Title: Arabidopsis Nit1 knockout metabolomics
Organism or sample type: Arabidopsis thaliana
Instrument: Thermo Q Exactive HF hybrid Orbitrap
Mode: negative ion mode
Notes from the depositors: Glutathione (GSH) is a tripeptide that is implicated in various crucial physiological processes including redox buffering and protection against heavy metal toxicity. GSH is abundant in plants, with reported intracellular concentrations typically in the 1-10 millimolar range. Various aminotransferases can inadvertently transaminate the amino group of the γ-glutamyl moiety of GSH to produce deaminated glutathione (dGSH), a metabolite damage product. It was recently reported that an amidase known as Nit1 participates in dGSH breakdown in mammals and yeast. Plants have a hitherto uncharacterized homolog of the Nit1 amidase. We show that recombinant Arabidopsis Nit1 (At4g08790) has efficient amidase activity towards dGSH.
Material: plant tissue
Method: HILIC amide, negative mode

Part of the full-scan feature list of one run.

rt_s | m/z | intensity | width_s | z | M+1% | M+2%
612 | 228.914 | 5.6e5 | 2 | - | - | -
612 | 455.855 | 3.2e5 | 5 | - | - | -
612 | 323.900 | 2.5e5 | 7 | - | - | -
612 | 242.943 | 3.0e5 | 20 | - | - | -
612 | 294.885 | 2.9e5 | 6 | - | - | -
612 | 164.926 | 4.2e5 | 12 | - | - | -
613 | 172.164 | 2.8e5 | 5 | - | - | -
614 | 174.976 | 2.4e5 | 10 | - | - | -
614 | 174.948 | 1.9e6 | 4 | - | - | -
615 | 174.321 | 5.3e5 | 3 | - | - | -
615 | 175.593 | 5.0e5 | 3 | - | - | -
615 | 352.857 | 2.2e5 | 2 | - | - | -
615 | 174.995 | 6.5e5 | 4 | - | - | -
615 | 222.899 | 4.8e5 | 5 | - | - | -
615 | 695.290 | 2.4e5 | 2 | - | - | -
617 | 177.818 | 2.5e5 | 5 | - | - | -
620 | 206.972 | 8.2e5 | 14 | - | - | -
620 | 174.911 | 7.4e5 | 6 | - | - | -
621 | 91.002 | 2.0e6 | 8 | - | - | -
621 | 174.995 | 5.5e5 | 3 | - | - | -
622 | 173.926 | 3.0e5 | 16 | - | - | -
622 | 129.935 | 2.6e5 | 12 | - | - | -
623 | 133.013 | 2.8e5 | 13 | - | - | -
625 | 174.948 | 3.4e5 | 5 | - | - | -
625 | 207.918 | 2.7e5 | 17 | - | - | -
626 | 112.984 | 3.9e5 | 12 | - | - | -
626 | 136.871 | 2.3e5 | 15 | - | - | -
627 | 91.002 | 1.9e6 | 2 | - | - | -
630 | 306.939 | 2.8e5 | 18 | - | - | -
630 | 322.917 | 8.0e5 | 20 | - | - | -
630 | 338.895 | 7.5e5 | 27 | - | - | -
633 | 133.013 | 3.0e5 | 13 | - | - | -
634 | 192.958 | 1.3e6 | 19 | 1 | 12 | 15
634 | 153.899 | 2.9e5 | 20 | - | - | -
634 | 197.889 | 8.0e5 | 24 | - | - | -
634 | 199.886 | 2.4e5 | 28 | - | - | -
640 | 168.836 | 4.5e5 | 26 | - | - | -
645 | 162.838 | 4.2e5 | 35 | - | - | -
645 | 172.829 | 3.4e5 | 27 | 1 | 14 | -
645 | 146.960 | 3.0e5 | 5 | - | - | -
